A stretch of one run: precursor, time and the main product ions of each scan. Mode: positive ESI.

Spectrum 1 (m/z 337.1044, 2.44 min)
127.0402 14
128.0377 7
139.1011 8
146.0340 7
146.0583 6
153.0386 6
164.9949 9
171.0281 6
177.0584 8
181.0457 8
183.0385 6
186.9709 6
216.0737 6
227.0883 7
232.0629 7
245.1444 7
248.0480 6
273.0834 10
281.9837 6
283.9275 6
317.0561 6
337.1042 100

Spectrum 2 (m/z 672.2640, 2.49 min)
121.0638 19
138.0916 8
145.0281 19
175.0384 21
177.0543 91
178.0579 15
179.0648 10
201.0566 12
207.0660 100
208.0677 12
219.1026 13
325.1071 15
332.0520 14
339.1074 10
347.0743 81
348.0788 20
355.1226 14
369.1204 19
475.1927 8
624.2416 12
654.2541 21
672.2634 50

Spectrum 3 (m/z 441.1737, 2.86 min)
107.0872 9
121.0808 9
127.0621 13
128.1080 8
145.0527 8
146.0724 8
166.0590 8
193.0547 8
193.0848 9
251.0606 10
257.2068 7
279.0964 9
286.0960 10
288.1185 8
289.0510 35
301.0693 10
327.1174 8
355.1438 8
397.1840 12
422.1497 8
439.2283 17
441.1758 100

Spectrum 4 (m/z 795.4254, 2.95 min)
125.0694 2
177.0538 3
187.0864 1
200.1387 2
205.0458 1
207.0575 4
214.1336 2
237.1301 3
256.1470 6
268.1384 1
284.1406 8
301.1312 2
325.1231 2
355.1776 2
398.1794 6
399.1873 1
511.2792 2
750.3928 2
768.4148 2
778.4138 2
792.2944 2
795.4265 100

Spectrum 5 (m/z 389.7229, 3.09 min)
86.0949 7
126.0558 2
131.0509 3
133.0989 2
137.0581 3
138.1274 4
165.0943 4
167.0559 2
185.1059 4
195.1127 3
220.1896 3
226.1171 2
250.0972 3
340.2061 16
340.6981 3
341.1971 4
351.2221 2
354.2024 11
354.7092 5
375.7304 19
376.2248 11
389.7232 100

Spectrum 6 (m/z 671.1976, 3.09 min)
137.0618 15
153.0568 16
173.0620 5
175.0412 10
177.0540 29
201.0548 31
207.0659 15
249.1129 7
293.0805 8
305.0799 12
307.1003 6
325.1123 15
337.1077 13
355.1196 100
356.1222 19
368.0518 5
369.1188 6
426.1160 11
458.1479 10
488.1701 9
517.1648 15
518.1769 6

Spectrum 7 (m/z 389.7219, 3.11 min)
85.0266 13
129.0569 8
130.0653 12
131.0515 8
133.1046 8
141.0979 10
145.0291 9
147.0316 7
177.0567 13
219.0990 13
237.0138 8
244.1080 10
249.0918 8
270.0858 7
304.0705 8
307.1433 8
325.1242 9
340.2144 9
354.1786 8
375.7413 8
376.2228 9
389.7222 100

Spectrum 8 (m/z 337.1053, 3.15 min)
128.0378 3
137.0522 4
147.0456 3
150.0555 3
166.0495 6
177.0563 16
179.0192 3
207.0656 5
211.0076 3
217.0692 5
242.0063 3
267.1964 4
283.0695 3
284.0486 3
293.1313 5
294.0456 3
305.0866 5
306.1135 4
313.0900 3
323.0640 6
335.1286 5
337.1034 100

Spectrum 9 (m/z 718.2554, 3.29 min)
137.0589 18
149.0597 9
151.0395 29
163.0773 9
167.0701 15
177.0555 35
181.0515 15
191.0705 66
207.0611 12
209.0802 100
210.0876 13
223.0454 9
224.0428 7
263.0964 13
325.1096 15
329.1339 6
355.1182 12
357.1331 9
387.1453 69
388.1521 18
417.1561 12
487.1660 8

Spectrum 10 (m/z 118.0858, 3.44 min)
89.0369 14
118.0867 100

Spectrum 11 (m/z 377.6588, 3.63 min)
188.0668 5
209.0699 2
234.0868 3
268.0950 3
269.0466 2
291.1277 2
324.1307 2
324.1588 2
331.1031 3
339.3996 2
340.1454 3
347.6571 4
351.1526 3
356.6563 3
362.6515 7
363.1594 4
368.6514 12
369.0519 3
369.1520 6
369.6670 3
370.6708 4
377.6595 100

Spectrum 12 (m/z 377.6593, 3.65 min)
185.0778 4
191.0136 3
210.1502 3
213.0688 3
214.0884 7
221.0912 3
239.0732 3
285.1198 3
296.0874 3
305.1425 5
331.1480 3
336.9738 3
344.6633 3
344.8923 3
347.0946 3
349.1604 5
352.0841 3
354.6566 4
368.6508 14
369.1545 4
376.0623 3
377.6594 100

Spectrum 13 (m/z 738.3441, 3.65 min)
167.0721 4
207.0641 15
257.1013 3
281.0781 3
305.0848 5
325.1071 5
337.1046 11
367.1252 3
377.6546 5
378.1624 5
476.2459 3
597.2581 3
679.3104 3
690.3301 4
692.3175 4
697.1496 3
710.3568 4
720.3287 6
735.8264 3
735.8642 3
736.3276 6
738.3442 100

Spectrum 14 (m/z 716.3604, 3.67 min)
147.0449 6
157.0957 9
167.1174 6
177.0584 17
191.0679 7
254.1172 6
282.1439 8
333.1562 6
335.0924 11
337.1196 6
347.0730 9
369.1752 10
401.1151 8
464.2584 7
482.2592 7
519.1221 7
680.2404 7
688.3568 7
698.3450 15
699.3565 7
714.2643 6
716.3619 100

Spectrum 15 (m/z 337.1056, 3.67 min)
119.0838 11
127.0320 4
133.0452 5
137.0553 9
161.0692 8
163.0800 5
170.0704 4
177.0563 11
182.1232 10
202.0858 5
203.1657 5
206.9923 5
222.1282 8
238.0364 4
245.0616 5
251.1046 4
280.0708 5
291.0621 8
305.0777 4
313.0807 5
317.1366 5
337.1052 100

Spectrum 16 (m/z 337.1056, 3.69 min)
95.0695 5
132.1260 5
162.0708 8
163.1554 8
175.0332 5
177.0456 4
192.0164 7
217.2605 4
221.0831 4
245.0601 5
262.0632 4
266.0883 4
270.2548 4
273.0616 6
288.0844 5
290.0435 6
295.0579 5
296.0662 4
305.0837 10
306.0791 5
313.0884 7
337.1063 100

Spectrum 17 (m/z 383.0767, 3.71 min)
105.0336 100
152.8467 4
164.9272 6
194.0377 4
201.0511 4
202.0771 6
207.0696 6
207.1333 5
221.0766 4
244.1036 5
251.1832 6
261.0530 5
280.0682 5
293.0876 5
309.0936 4
313.1462 15
314.1628 6
319.0616 6
335.0876 5
344.0715 5
381.1989 7
383.0794 23

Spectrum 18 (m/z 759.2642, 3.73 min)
111.0903 17
127.0379 15
153.0584 33
167.0675 54
207.0648 94
219.0746 16
261.0819 19
277.0861 16
293.0823 28
311.0866 16
325.1042 21
337.1075 27
338.0806 19
339.0856 70
355.1184 50
357.1329 51
358.1416 18
369.1126 18
371.1154 100
372.1162 28
401.1228 57
402.1335 17

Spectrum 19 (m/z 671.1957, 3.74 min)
137.0599 23
167.0710 9
175.0374 12
177.0535 14
201.0534 17
205.0698 7
207.0655 23
277.0838 13
290.0612 12
305.0806 47
306.0837 9
307.1120 7
309.1135 10
325.1070 100
326.1374 8
337.1071 85
338.1114 20
339.1118 8
355.1187 89
356.1216 28
499.1587 15
517.1756 17

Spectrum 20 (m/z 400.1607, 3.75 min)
95.0494 7
117.0338 7
134.0606 100
140.0678 7
162.0634 6
165.0540 8
173.0342 10
199.9803 6
221.1235 6
232.9229 7
233.0462 6
248.9965 7
296.1123 20
353.1056 8
362.1130 11
365.2118 9
375.6812 6
377.1010 6
378.6585 12
388.7586 7
394.1421 8
398.0852 6

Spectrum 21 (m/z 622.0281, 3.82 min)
127.0367 8
153.0502 10
159.1224 8
160.1279 8
163.0378 8
165.0392 7
179.0578 8
207.0641 25
209.0810 9
233.1165 11
266.1544 7
270.9211 8
290.9186 7
294.9353 7
352.4160 8
355.1156 10
393.9663 17
399.1411 7
475.9939 12
619.2006 12
620.1824 9
622.0308 100

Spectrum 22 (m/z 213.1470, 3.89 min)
135.1022 12
135.1162 16
136.1217 13
162.0082 12
183.0765 6
195.1183 7
196.0541 13
206.0489 15
213.1447 100

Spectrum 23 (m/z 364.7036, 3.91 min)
81.0677 13
86.0967 100
87.1007 25
136.0758 33
138.1069 15
138.1204 13
147.0457 18
167.0842 25
193.0894 33
204.1455 13
224.0528 17
227.1790 14
238.1165 13
242.1164 22
293.1481 15
308.0941 12
308.1595 20
337.2151 17
339.1703 30
345.1440 12
346.1430 17
363.1818 17

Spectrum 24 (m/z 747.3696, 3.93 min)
374.6699 15
375.1696 6
375.6698 5
383.1620 5
383.6761 100
384.1785 30
384.6830 11
385.6726 7
466.2043 5
496.2159 9
609.3058 12
692.3866 6
704.3755 6
720.3644 14
722.3866 24
723.3890 13
728.4074 6
729.3912 7
732.3689 32
733.3583 11
734.3682 5
747.3732 63

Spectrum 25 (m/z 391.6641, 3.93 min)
107.0500 8
122.0623 5
131.0678 5
149.0234 6
194.9974 6
221.0324 7
229.0475 6
242.1293 9
276.9821 7
281.0108 5
318.1301 6
350.1060 6
359.2285 6
368.6583 6
369.1475 7
370.0859 5
373.6575 8
374.1487 6
382.6542 29
383.1585 8
383.6597 6
391.6607 100

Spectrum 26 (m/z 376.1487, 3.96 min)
130.0645 27
131.0443 2
131.0673 4
147.0415 3
162.0646 4
163.0582 3
170.0588 6
179.0762 2
198.0675 4
251.0773 2
270.0824 3
276.0915 2
305.0853 2
324.1170 3
325.1072 3
342.1328 2
349.0338 2
353.1501 3
362.1543 4
362.6500 2
367.1887 3
376.1472 100

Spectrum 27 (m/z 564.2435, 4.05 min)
121.0254 11
135.0796 12
167.0698 15
221.0785 23
255.1381 11
277.1169 12
318.0964 17
337.1025 30
339.0422 10
339.1177 15
363.1582 21
381.1721 14
401.1661 14
403.1751 12
405.1214 12
423.1799 15
433.1539 11
441.1805 12
445.1895 30
469.1859 11
487.1966 13
564.2454 100

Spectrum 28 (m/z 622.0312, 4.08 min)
85.0274 5
125.9930 4
139.0415 4
171.1163 4
182.9737 4
204.9725 4
214.0831 4
249.9408 5
274.9344 6
289.9457 5
331.9546 7
358.1435 5
360.0467 5
369.1307 5
381.0852 10
393.9686 7
477.9811 8
478.9904 5
524.0729 4
540.0067 14
619.3183 5
622.0275 100

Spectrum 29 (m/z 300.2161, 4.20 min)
128.0728 100
129.0756 22
130.0753 14
142.0701 17
142.0884 51
175.0358 26
176.0476 17
188.0947 55
189.0927 12
219.0544 16
223.1286 14
231.1015 20
232.1043 11
238.1174 15
240.2448 11
243.1053 11
250.9047 11
255.2091 21
269.0422 15
284.0614 14
287.0394 11
295.2489 11

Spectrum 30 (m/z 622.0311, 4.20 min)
124.0025 6
162.9610 7
185.9832 6
189.0868 9
228.1394 6
235.1089 6
247.9305 9
285.9522 7
287.9493 7
289.9429 9
290.9341 6
297.1531 7
332.9492 7
365.1314 7
373.9742 6
412.1973 8
455.9601 6
500.7525 6
558.0131 8
618.8149 7
620.1779 7
622.0327 100

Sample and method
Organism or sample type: Citrus sinensis
Acquired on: maXis 4G
Preparation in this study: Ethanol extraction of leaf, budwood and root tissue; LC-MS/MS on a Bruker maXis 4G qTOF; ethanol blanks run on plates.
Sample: setting: orchard grove; extract: ethanol; material: Budwood; strain: Valencia scion; disease rating: 2.5; genotype: rootstock Swingle
Data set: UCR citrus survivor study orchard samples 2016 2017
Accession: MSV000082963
